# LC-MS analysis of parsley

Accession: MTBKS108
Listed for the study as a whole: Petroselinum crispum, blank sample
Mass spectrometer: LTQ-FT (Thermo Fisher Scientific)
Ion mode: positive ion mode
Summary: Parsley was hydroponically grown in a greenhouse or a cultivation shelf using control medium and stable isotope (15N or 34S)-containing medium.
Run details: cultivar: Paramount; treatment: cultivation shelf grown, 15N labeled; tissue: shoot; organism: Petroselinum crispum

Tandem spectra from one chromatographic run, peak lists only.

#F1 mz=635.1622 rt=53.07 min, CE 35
(255.117 97)
(256.190 6)
(417.196 4)
(503.166 100)
(504.174 8)
(549.151 5)

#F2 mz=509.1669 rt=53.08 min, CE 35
(184.071 4)
(243.259 39)
(261.305 40)
(300.957 14)
(341.158 4)
(343.198 49)
(355.307 18)
(373.022 5)
(393.689 7)
(409.059 9)
(411.245 9)
(417.337 6)
(422.395 8)
(431.251 15)
(463.396 36)
(465.539 12)
(473.527 11)
(475.306 16)
(481.385 17)
(491.469 100)
(499.866 9)

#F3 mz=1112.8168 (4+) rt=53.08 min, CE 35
(571.445 9)
(833.526 10)
(905.612 10)
(992.850 10)
(993.710 19)
(1026.968 14)
(1064.813 25)
(1065.479 27)
(1084.232 19)
(1084.997 10)
(1145.871 98)
(1151.395 16)
(1152.058 23)
(1175.180 13)
(1181.247 76)
(1199.246 32)
(1204.680 11)
(1205.315 27)
(1241.610 15)
(1249.252 64)
(1292.443 75)
(1293.135 29)
(1341.373 13)
(1342.011 55)
(1379.200 11)
(1379.975 100)
(1422.604 15)
(1423.482 71)

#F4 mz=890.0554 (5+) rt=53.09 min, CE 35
(770.170 15)
(794.667 17)
(798.772 26)
(813.328 26)
(828.176 100)
(830.559 26)
(858.780 27)
(859.627 47)
(899.099 20)
(927.741 16)
(928.380 21)
(936.672 27)
(977.474 67)
(1006.075 53)
(1006.710 50)
(1026.901 58)
(1034.435 13)
(1035.107 51)
(1064.601 34)
(1065.289 28)
(1067.351 15)
(1084.212 18)
(1107.343 70)
(1108.072 17)
(1151.647 31)
(1180.902 22)
(1204.756 14)
(1341.805 20)

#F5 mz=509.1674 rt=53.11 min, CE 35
(198.213 8)
(209.249 6)
(243.177 49)
(261.268 26)
(326.778 7)
(341.993 19)
(343.069 100)
(345.197 45)
(351.259 11)
(363.268 8)
(375.039 7)
(378.075 10)
(436.223 7)
(449.147 9)
(463.313 49)
(468.082 9)
(473.195 8)
(475.147 21)
(477.273 16)
(491.315 73)
(495.167 17)
(500.501 17)

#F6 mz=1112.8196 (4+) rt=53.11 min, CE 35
(571.445 9)
(833.646 8)
(905.624 9)
(977.307 8)
(992.672 8)
(993.646 18)
(1026.998 17)
(1065.115 47)
(1084.096 19)
(1084.803 13)
(1145.223 22)
(1145.893 72)
(1151.896 30)
(1175.056 11)
(1181.224 68)
(1198.902 28)
(1199.564 18)
(1204.586 8)
(1205.284 22)
(1241.614 12)
(1242.503 8)
(1249.216 58)
(1292.257 61)
(1292.923 49)
(1341.841 57)
(1379.913 100)
(1422.583 8)
(1423.363 67)

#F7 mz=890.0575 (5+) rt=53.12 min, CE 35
(571.380 13)
(795.131 9)
(798.693 28)
(799.470 12)
(813.323 23)
(828.081 75)
(830.792 27)
(835.568 13)
(858.877 46)
(859.547 28)
(899.416 34)
(928.058 31)
(936.823 30)
(977.192 36)
(977.859 24)
(993.699 12)
(1006.345 100)
(1026.861 55)
(1034.282 12)
(1034.956 55)
(1064.901 29)
(1067.419 17)
(1084.617 10)
(1107.501 79)
(1113.322 14)
(1151.708 17)
(1205.078 9)
(1341.875 13)

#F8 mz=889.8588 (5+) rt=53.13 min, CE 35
(770.189 19)
(794.516 13)
(798.775 19)
(813.241 33)
(827.765 59)
(828.673 19)
(830.841 29)
(835.264 16)
(859.068 59)
(899.201 29)
(927.577 15)
(928.398 15)
(977.220 51)
(993.600 11)
(1005.686 24)
(1006.389 100)
(1025.950 15)
(1026.819 58)
(1034.632 43)
(1035.257 15)
(1064.349 22)
(1065.177 12)
(1067.383 10)
(1106.835 30)
(1107.523 53)
(1145.427 12)
(1291.973 12)
(1341.495 12)

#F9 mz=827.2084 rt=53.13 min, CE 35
(271.093 10)
(286.168 7)
(301.207 64)
(463.160 8)
(519.232 14)
(549.127 100)
(579.355 6)
(681.101 6)
(741.099 5)

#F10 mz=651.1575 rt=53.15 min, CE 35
(271.114 100)
(272.199 6)
(433.115 5)
(519.145 71)
(520.116 7)
(565.114 6)

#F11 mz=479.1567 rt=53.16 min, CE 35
(231.101 6)
(295.060 5)
(298.912 5)
(317.149 38)
(331.302 100)
(343.347 7)
(345.347 7)
(347.121 38)
(419.260 6)
(434.268 9)
(435.240 34)
(436.239 10)
(449.190 66)
(451.485 4)
(457.480 7)
(460.544 9)
(461.350 25)

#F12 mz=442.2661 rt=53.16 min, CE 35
(147.033 12)
(226.246 17)
(287.138 12)
(337.187 26)
(351.168 15)
(367.792 23)
(375.074 10)
(383.286 13)
(396.409 42)
(397.914 9)
(408.230 15)
(424.391 100)
(425.110 10)
(435.801 13)

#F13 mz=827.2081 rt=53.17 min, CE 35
(271.155 10)
(286.117 7)
(301.160 51)
(433.183 4)
(463.170 8)
(519.217 19)
(549.177 100)
(579.154 6)
(681.296 6)
(741.130 5)

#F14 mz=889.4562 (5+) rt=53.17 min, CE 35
(571.562 14)
(794.581 18)
(798.944 11)
(812.798 17)
(827.891 76)
(830.686 30)
(835.241 13)
(858.796 24)
(859.497 25)
(899.535 11)
(927.797 33)
(936.543 18)
(977.213 33)
(977.983 13)
(993.589 10)
(1006.301 100)
(1026.183 28)
(1027.089 27)
(1034.463 34)
(1035.099 37)
(1064.645 36)
(1106.592 14)
(1107.558 52)
(1151.011 11)
(1151.893 16)
(1248.534 14)
(1292.102 15)
(1341.497 11)

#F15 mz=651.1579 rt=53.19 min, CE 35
(271.125 100)
(272.214 9)
(433.152 5)
(519.136 68)
(520.131 11)
(565.164 7)

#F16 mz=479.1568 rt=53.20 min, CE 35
(198.976 5)
(283.313 5)
(288.271 5)
(308.168 4)
(317.240 30)
(318.285 5)
(331.346 100)
(347.146 44)
(359.370 6)
(371.111 5)
(405.337 8)
(415.177 4)
(434.299 28)
(435.295 39)
(443.122 7)
(448.547 8)
(449.219 79)
(457.058 5)
(460.208 13)
(461.340 33)
(465.488 5)
(469.229 4)

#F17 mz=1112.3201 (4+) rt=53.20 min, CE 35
(571.519 11)
(701.548 10)
(833.576 11)
(905.674 11)
(977.331 12)
(992.599 9)
(993.581 22)
(1026.722 21)
(1064.766 53)
(1084.125 41)
(1144.971 14)
(1145.647 90)
(1151.492 32)
(1175.021 13)
(1180.926 82)
(1198.507 22)
(1199.108 29)
(1204.729 35)
(1241.010 15)
(1241.909 13)
(1249.021 67)
(1291.609 20)
(1292.326 100)
(1341.553 61)
(1378.898 22)
(1379.721 100)
(1422.767 79)
(1423.464 17)

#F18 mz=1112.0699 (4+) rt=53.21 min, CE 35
(701.435 8)
(977.366 8)
(992.721 18)
(993.634 13)
(1026.438 22)
(1064.454 39)
(1065.245 11)
(1084.027 25)
(1144.324 8)
(1145.384 100)
(1151.246 35)
(1174.374 15)
(1180.292 37)
(1181.111 32)
(1198.206 14)
(1198.849 24)
(1204.654 28)
(1241.066 21)
(1241.839 12)
(1247.808 9)
(1248.698 75)
(1291.600 52)
(1292.230 38)
(1341.185 47)
(1378.713 32)
(1379.367 92)
(1422.209 44)
(1422.864 59)

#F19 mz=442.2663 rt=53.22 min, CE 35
(220.954 23)
(255.172 29)
(294.289 23)
(295.337 20)
(297.915 29)
(304.235 21)
(316.251 21)
(321.992 15)
(341.233 39)
(367.883 31)
(398.284 21)
(414.408 69)
(419.089 29)
(423.141 23)
(424.435 100)
(427.119 25)

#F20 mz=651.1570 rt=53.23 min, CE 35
(271.115 100)
(272.145 8)
(433.124 4)
(475.141 4)
(519.170 68)
(520.143 9)
(565.105 6)

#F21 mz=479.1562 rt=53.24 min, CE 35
(251.068 12)
(271.026 12)
(331.206 100)
(343.227 9)
(345.090 5)
(347.157 53)
(417.307 5)
(427.900 8)
(434.364 45)
(435.352 43)
(443.440 5)
(449.242 87)
(451.218 15)
(456.249 6)
(460.334 9)
(461.329 57)
(464.817 6)
(470.362 18)

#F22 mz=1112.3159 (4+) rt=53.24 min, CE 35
(571.494 10)
(701.596 9)
(833.652 14)
(905.559 15)
(992.760 13)
(993.607 18)
(1026.676 19)
(1064.314 17)
(1064.934 24)
(1083.821 25)
(1084.424 11)
(1144.822 17)
(1145.559 100)
(1151.594 31)
(1180.483 54)
(1181.152 36)
(1198.613 43)
(1204.950 32)
(1241.072 12)
(1241.919 13)
(1248.303 17)
(1248.980 58)
(1291.506 27)
(1292.424 94)
(1341.405 54)
(1378.834 17)
(1379.559 96)
(1422.761 81)

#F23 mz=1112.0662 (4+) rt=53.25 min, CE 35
(833.566 9)
(976.878 9)
(993.693 17)
(1026.377 9)
(1064.349 32)
(1065.192 13)
(1083.285 12)
(1084.133 18)
(1144.483 14)
(1145.116 83)
(1145.777 34)
(1151.134 36)
(1174.690 11)
(1180.462 58)
(1181.304 17)
(1198.510 44)
(1204.561 24)
(1240.424 10)
(1241.486 17)
(1248.316 45)
(1248.995 23)
(1291.584 62)
(1292.276 52)
(1341.197 47)
(1378.671 29)
(1379.461 89)
(1422.008 9)
(1422.722 100)

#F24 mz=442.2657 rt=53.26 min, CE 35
(367.967 92)
(398.473 53)
(399.399 31)
(414.369 9)
(423.178 14)
(424.492 100)
(425.238 20)

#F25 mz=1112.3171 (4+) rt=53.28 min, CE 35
(571.563 9)
(833.542 9)
(992.622 8)
(993.584 17)
(1026.902 14)
(1064.362 24)
(1065.120 22)
(1083.851 17)
(1084.601 12)
(1145.095 42)
(1145.749 41)
(1151.290 23)
(1174.831 9)
(1180.188 13)
(1180.882 47)
(1198.787 41)
(1204.467 16)
(1205.181 17)
(1241.024 9)
(1241.811 10)
(1248.458 37)
(1249.190 23)
(1292.243 91)
(1341.469 52)
(1342.177 10)
(1378.713 11)
(1379.556 100)
(1422.883 77)

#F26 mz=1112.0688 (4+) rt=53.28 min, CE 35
(905.543 14)
(977.346 11)
(993.699 19)
(1026.416 19)
(1064.090 30)
(1064.723 24)
(1083.812 37)
(1084.472 18)
(1144.845 37)
(1145.482 68)
(1151.389 32)
(1174.426 13)
(1179.956 10)
(1180.648 80)
(1198.458 52)
(1204.113 18)
(1204.874 28)
(1241.338 16)
(1248.433 51)
(1249.132 12)
(1291.631 63)
(1292.251 59)
(1340.667 27)
(1341.445 64)
(1378.710 30)
(1379.444 100)
(1422.442 74)
(1423.078 24)

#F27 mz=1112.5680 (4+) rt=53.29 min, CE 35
(905.587 11)
(977.472 10)
(993.579 21)
(1026.915 18)
(1064.459 17)
(1065.127 36)
(1083.829 11)
(1084.538 16)
(1145.417 74)
(1146.165 35)
(1151.556 36)
(1174.958 12)
(1180.559 26)
(1181.288 50)
(1198.858 44)
(1199.685 13)
(1204.661 25)
(1205.358 15)
(1241.932 14)
(1248.918 66)
(1291.933 46)
(1292.593 76)
(1341.422 37)
(1342.127 22)
(1379.111 21)
(1379.857 100)
(1422.884 66)
(1423.488 32)

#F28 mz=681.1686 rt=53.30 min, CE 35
(286.149 9)
(301.087 100)
(463.179 5)
(549.174 45)
(595.085 7)
(663.300 5)

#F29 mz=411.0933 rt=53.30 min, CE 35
(144.964 8)
(162.918 100)
(307.138 14)
(392.379 4)
(393.286 18)

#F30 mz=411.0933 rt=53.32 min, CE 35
(144.989 6)
(162.930 100)
(307.151 13)
(393.207 18)

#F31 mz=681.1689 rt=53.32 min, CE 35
(286.156 10)
(301.102 100)
(463.150 6)
(549.157 50)
(595.157 8)
(663.338 6)

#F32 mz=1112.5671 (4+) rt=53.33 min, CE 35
(833.505 11)
(905.582 11)
(977.519 9)
(992.628 9)
(993.617 21)
(1027.095 20)
(1064.737 38)
(1065.474 15)
(1084.256 28)
(1144.868 12)
(1145.773 89)
(1151.089 8)
(1151.861 24)
(1174.721 9)
(1180.628 37)
(1181.233 42)
(1198.567 17)
(1199.215 31)
(1204.983 31)
(1248.400 11)
(1249.192 58)
(1292.441 86)
(1341.377 34)
(1342.001 33)
(1378.983 13)
(1379.781 100)
(1422.331 10)
(1423.225 85)

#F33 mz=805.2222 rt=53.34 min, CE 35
(271.076 71)
(433.172 6)
(519.150 100)
(557.305 10)

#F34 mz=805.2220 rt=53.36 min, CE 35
(271.152 75)
(433.187 10)
(519.201 100)
(557.289 10)

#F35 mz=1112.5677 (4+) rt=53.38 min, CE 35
(571.513 8)
(828.296 6)
(833.564 7)
(905.607 8)
(992.626 8)
(993.552 15)
(1026.734 14)
(1064.404 18)
(1065.135 34)
(1083.912 10)
(1084.653 14)
(1145.693 84)
(1151.711 30)
(1174.897 11)
(1181.008 64)
(1199.058 36)
(1204.617 17)
(1205.408 15)
(1241.634 15)
(1242.355 7)
(1248.620 32)
(1249.263 27)
(1292.318 100)
(1341.292 19)
(1341.992 39)
(1378.828 6)
(1379.782 98)
(1423.125 77)

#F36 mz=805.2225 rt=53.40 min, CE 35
(271.072 73)
(433.141 8)
(519.146 100)
(557.346 6)

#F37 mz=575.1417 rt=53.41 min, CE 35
(244.972 9)
(263.306 7)
(271.291 9)
(320.752 10)
(333.247 24)
(427.432 6)
(437.231 10)
(440.111 6)
(445.450 13)
(450.370 6)
(453.673 14)
(482.798 9)
(487.183 10)
(504.341 7)
(508.289 11)
(519.929 10)
(525.476 6)
(528.533 9)
(529.193 7)
(537.822 8)
(539.262 11)
(540.639 10)
(545.640 8)
(555.484 8)
(556.266 23)
(557.352 100)
(565.255 9)
(566.030 20)

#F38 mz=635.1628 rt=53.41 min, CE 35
(255.096 89)
(301.174 38)
(387.243 5)
(503.135 100)
(549.136 9)
(599.246 4)
(616.614 7)
(617.376 13)

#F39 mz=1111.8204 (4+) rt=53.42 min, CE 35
(927.679 15)
(992.631 21)
(993.556 15)
(1025.963 21)
(1026.741 18)
(1064.044 28)
(1064.715 23)
(1083.782 30)
(1144.940 92)
(1145.766 19)
(1150.680 17)
(1174.197 15)
(1180.347 100)
(1197.851 18)
(1198.731 44)
(1204.012 23)
(1204.796 32)
(1241.513 18)
(1247.901 26)
(1248.576 50)
(1291.426 58)
(1292.206 29)
(1340.922 51)
(1341.526 18)
(1378.559 55)
(1379.374 98)
(1421.928 29)
(1422.576 43)

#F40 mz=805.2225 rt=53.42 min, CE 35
(271.165 62)
(272.140 6)
(433.115 7)
(519.160 100)
(520.163 15)
(557.269 6)

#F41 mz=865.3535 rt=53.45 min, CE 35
(271.070 100)
(433.163 79)
(519.148 11)
(703.420 18)
(846.479 6)
(847.399 5)

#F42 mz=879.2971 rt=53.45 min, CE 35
(271.111 46)
(433.182 5)
(519.147 100)
(613.290 6)
(631.383 6)
(861.251 66)

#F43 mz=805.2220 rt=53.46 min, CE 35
(271.098 84)
(272.209 14)
(433.124 9)
(519.165 100)
(520.143 40)
(521.209 6)
(559.344 5)

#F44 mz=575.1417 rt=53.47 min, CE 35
(258.945 8)
(289.254 9)
(307.130 8)
(309.296 20)
(320.072 9)
(333.363 12)
(393.456 8)
(394.660 9)
(395.376 8)
(412.439 14)
(427.398 79)
(439.254 12)
(445.198 19)
(464.407 13)
(485.135 13)
(488.816 18)
(500.462 10)
(513.383 9)
(515.237 14)
(529.214 26)
(530.517 14)
(531.556 15)
(543.917 8)
(552.165 14)
(556.317 31)
(557.358 100)
(558.764 9)
(560.501 13)

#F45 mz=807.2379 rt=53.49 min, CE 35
(271.083 83)
(272.190 8)
(433.108 9)
(519.159 100)
(520.129 23)
(559.334 6)
(789.286 4)

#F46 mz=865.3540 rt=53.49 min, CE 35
(271.178 100)
(313.036 9)
(415.283 7)
(433.155 69)
(685.314 9)
(703.350 22)
(834.027 6)
(846.375 7)
(847.356 10)

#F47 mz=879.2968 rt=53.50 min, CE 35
(271.151 58)
(433.170 6)
(519.153 100)
(549.062 6)
(613.321 7)
(860.619 7)
(861.265 76)

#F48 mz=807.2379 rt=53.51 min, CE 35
(271.093 66)
(433.142 8)
(519.153 100)
(559.281 6)

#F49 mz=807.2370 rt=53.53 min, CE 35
(271.094 77)
(433.253 9)
(519.161 100)
(520.153 7)
(559.224 8)

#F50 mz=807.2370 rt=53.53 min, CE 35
(271.108 66)
(433.143 8)
(519.178 100)
(559.215 6)

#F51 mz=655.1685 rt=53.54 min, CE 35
(206.980 85)
(271.191 9)
(272.164 14)
(273.190 12)
(287.107 89)
(329.263 20)
(369.069 100)
(395.232 6)
(431.201 5)
(449.298 10)
(479.328 10)
(520.204 5)
(521.237 7)
(522.226 13)
(636.232 14)
(637.172 22)
